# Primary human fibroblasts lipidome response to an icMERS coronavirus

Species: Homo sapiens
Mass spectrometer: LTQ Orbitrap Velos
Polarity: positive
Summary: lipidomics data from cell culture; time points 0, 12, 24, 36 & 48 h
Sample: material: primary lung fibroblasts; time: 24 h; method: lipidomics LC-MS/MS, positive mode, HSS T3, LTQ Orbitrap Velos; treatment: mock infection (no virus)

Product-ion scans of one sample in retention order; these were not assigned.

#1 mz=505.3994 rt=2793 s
487.508:100 488.460:46 497.383:16 405.389:14 445.436:11 460.543:11 446.517:9 469.459:9 332.374:8 447.548:7 221.179:7 475.562:7 386.667:7 392.277:6 357.417:6 283.356:6 131.012:5 409.402:5 280.165:5 449.461:4 321.356:4 252.247:4 199.171:4 459.546:4 171.165:4 458.013:4 175.069:3 108.084:3 174.112:3 235.202:3 431.415:3 209.187:3 399.263:3 179.210:3

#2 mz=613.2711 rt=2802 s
596.317:100 239.156:85 595.693:37 339.975:37 594.324:6 327.293:5 221.252:4

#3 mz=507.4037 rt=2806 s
462.396:100 489.537:45 490.515:9 498.926:7 448.374:7 225.001:6 447.457:6 434.387:6 471.312:5 495.402:5 460.835:4 253.049:3 488.550:3 239.157:3 243.078:3

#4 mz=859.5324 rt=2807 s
282.990:100 577.602:45 599.615:37 617.612:7 469.391:7 413.366:4

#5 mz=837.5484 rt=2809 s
652.716:100 778.843:47 651.646:13 577.581:5 654.697:4

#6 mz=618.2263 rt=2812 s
599.756:100 600.688:73 601.623:35 562.585:30 477.426:27 558.855:26 581.681:25 544.633:22 560.584:21 557.516:19 419.446:18 231.102:18 425.475:17 283.300:17 525.910:16 559.655:15 543.543:14 408.501:13 561.851:13 511.261:13 308.322:13 398.471:13 520.266:11 502.681:11 555.585:10 586.613:10 265.266:10 266.296:10 292.114:10 299.197:9 304.357:9 583.701:9 569.653:9 342.111:8 497.819:8 171.140:8

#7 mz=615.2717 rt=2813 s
598.389:100 239.216:40 597.689:28 342.036:17 240.300:17 241.176:14 340.070:10 596.495:8 341.036:6

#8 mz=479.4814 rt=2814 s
461.499:100 193.180:77 151.080:71 443.525:64 123.103:58 109.024:57 125.023:56 111.049:51 165.080:47 179.124:40 137.014:31 139.127:29 434.437:27 233.290:22 191.234:21 462.491:18 153.068:13 433.368:13 319.365:13 419.503:12 140.127:11 221.257:10 235.273:10 275.310:10 127.111:10 167.204:10 291.263:8 351.377:8 277.321:7 163.113:7 149.114:7 337.366:7 211.170:7 263.300:6 421.375:6 305.316:6

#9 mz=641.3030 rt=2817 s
517.558:100 623.690:50 585.476:31 354.370:20 495.561:17 353.407:15 622.742:13 596.360:9 529.461:9 535.256:9 605.725:8 624.613:8 435.322:7 565.580:7 538.598:7 482.286:6 583.374:5 283.328:5 341.285:5 203.207:5 267.334:5 498.427:5 447.467:5 607.707:4 516.511:4 327.236:4 567.542:4 335.291:4 500.501:4 469.450:4 586.106:4 157.036:4 255.167:4 297.101:3 409.337:3 606.718:3

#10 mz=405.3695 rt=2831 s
293.272:100 294.345:10 369.409:5 180.951:4

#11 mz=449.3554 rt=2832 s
290.175:100 291.248:99 141.056:69 142.070:53 289.199:49 431.506:42 430.179:28 85.020:23 309.245:18 308.230:17 99.134:17 149.027:17 143.157:16 150.048:13 86.038:10 151.043:8 391.447:7 375.343:5 440.739:4 307.184:3

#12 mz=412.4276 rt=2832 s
301.141:100 189.016:21 171.005:11 394.399:4 338.379:4 326.345:3 410.196:3

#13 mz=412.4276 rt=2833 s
395.437:100 394.378:90 377.372:72 352.425:28 301.266:16 123.143:10 349.319:10 342.249:9 366.407:9 378.158:5 355.371:5 324.810:4 285.308:4 335.386:3 347.944:3 359.444:3 284.340:3

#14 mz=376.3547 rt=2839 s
359.439:100 335.272:62 181.221:57 257.268:28 153.141:24 345.259:22 138.123:20 218.224:19 273.277:19 176.081:18 232.239:18 229.187:17 302.341:17 205.187:16 287.211:16 264.107:16 357.363:14 169.205:14 111.989:14 367.436:14 149.102:13 259.258:12 121.038:12 82.043:11 110.957:11 165.169:10 298.817:10 108.940:8 291.101:8

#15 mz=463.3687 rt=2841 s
351.193:100 445.538:95 141.102:94 305.177:92 291.132:81 304.191:67 323.265:67 446.372:62 193.059:60 290.201:48 99.033:48 142.124:47 322.246:46 309.244:45 308.235:42 156.144:38 155.115:38 165.062:34 143.094:33 295.215:31 333.157:31 289.214:30 303.151:25 100.110:19 86.122:18 149.056:15 427.495:13 157.086:11 403.371:10 321.156:10 168.047:10 221.263:9 211.113:8 307.255:8 365.399:8 169.096:8

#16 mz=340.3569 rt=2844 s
323.380:100 322.326:62 325.078:26 312.387:24 83.093:21 281.093:13 184.192:10 274.269:10 122.944:9 172.211:9 240.200:8 111.132:6 114.053:6 186.168:6 254.164:6 167.137:6 262.300:5 185.117:5 230.172:5 149.083:5 97.010:4 80.904:4 120.888:4 109.077:4 207.038:3

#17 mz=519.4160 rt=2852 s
501.539:100 502.472:24 463.426:10 461.550:10 151.125:8 459.544:7 251.297:5 473.676:5 297.296:5 474.671:5 393.675:4 371.350:4 462.665:4 487.596:4 510.488:4 448.738:3 443.258:3 399.422:3 377.413:3 311.359:3

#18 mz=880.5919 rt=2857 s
286.933:100 793.675:34 820.760:12 435.286:12 556.588:10 594.464:8 863.221:8 794.752:6 822.874:6 768.759:6 689.789:5 493.464:5 625.585:5 761.854:5 567.613:5 697.868:5 577.799:5 470.307:5 578.696:4 787.336:4 553.350:4 795.950:4 695.639:4 799.151:3 726.999:3 575.243:3

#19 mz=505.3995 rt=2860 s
487.544:100 449.395:58 447.522:21 488.492:21 448.486:16 445.496:13 473.506:13 469.651:13 225.185:9 419.492:9 153.114:8 483.436:8 460.534:8 251.304:7 441.510:7 281.154:6 265.326:5 375.743:5 163.166:5 444.171:5 335.402:5 497.571:4 173.072:4 496.899:4 355.154:4 166.979:4 208.155:3

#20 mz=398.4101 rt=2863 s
380.402:100 299.175:69 368.454:21 381.449:21 338.385:14 256.216:12 155.196:11 244.253:8 199.171:6 255.126:6 265.222:6 382.208:5 353.357:5 352.055:5 194.221:4 345.412:4 328.366:4 274.198:4 280.268:4 342.696:3 173.107:3 389.351:3 144.080:3 314.363:3 145.035:3

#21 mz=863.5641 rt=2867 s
678.790:100 603.667:73 845.836:27 778.743:9 678.111:8 804.874:8 265.274:8 510.572:7 619.602:7 599.343:7 581.520:6 844.687:6 604.694:6 681.136:5 580.635:5 283.355:5 765.623:5 777.632:4 732.899:4 578.537:4 743.806:4 576.812:3 515.513:3 663.690:3

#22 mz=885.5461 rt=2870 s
282.981:100 625.621:65 603.597:52 643.716:9 264.972:4

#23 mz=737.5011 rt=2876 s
184.073:100 552.506:31 185.076:13 596.477:12 639.427:5 351.134:4 303.083:4 137.105:4 246.194:3 400.917:3 190.040:3

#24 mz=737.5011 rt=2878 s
552.620:100 596.573:11 551.692:10 184.096:5

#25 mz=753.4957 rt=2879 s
694.394:100 706.671:56 184.052:42 612.560:35 735.650:30 446.513:29 655.641:23 695.320:22 736.455:17 480.458:14 680.576:13 361.214:13 647.481:13 322.248:13 342.188:11 547.620:11 629.643:11 690.654:10 308.865:10 201.094:10 444.009:10 678.369:9 392.162:9 478.338:8 499.446:8 628.770:8 377.327:8 221.110:7 393.252:7 656.491:7 646.613:6 619.605:6 598.574:6 525.443:6 186.066:6 476.576:6

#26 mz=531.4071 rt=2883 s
345.213:100 513.433:48 273.155:41 291.133:32 475.303:8 111.038:7 167.064:4 185.211:3

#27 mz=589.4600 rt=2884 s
531.508:100 571.508:65 572.512:20 341.370:14 339.336:14 529.621:11 544.358:10 513.525:9 530.613:9 418.862:8 501.502:7 489.680:7 235.298:6 515.651:6 263.227:6 325.401:5 281.213:5 193.190:5 379.392:5 497.922:4 443.269:4 321.222:4 313.387:4 317.285:4 205.240:3 155.092:3 253.304:3

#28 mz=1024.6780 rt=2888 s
1006.804:100 520.627:62 844.762:20 538.719:15 682.816:12 264.332:11 862.778:9 502.780:3

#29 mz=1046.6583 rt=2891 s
884.727:100 885.698:22

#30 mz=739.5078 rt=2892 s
184.082:100 680.633:62 641.603:49 553.601:47 679.536:46 554.719:32 552.724:28 598.496:22 185.073:19 556.693:19 721.661:18 730.294:14 704.483:14 475.389:13 694.828:12 624.046:10 347.065:10 365.384:9 534.766:9 413.341:8 217.210:8 500.483:8 638.702:7 676.279:6 698.295:6 615.689:6 493.279:5 722.455:5 501.299:5 627.565:5 658.650:5 650.517:5 401.281:4 663.707:4 593.603:4 209.159:4
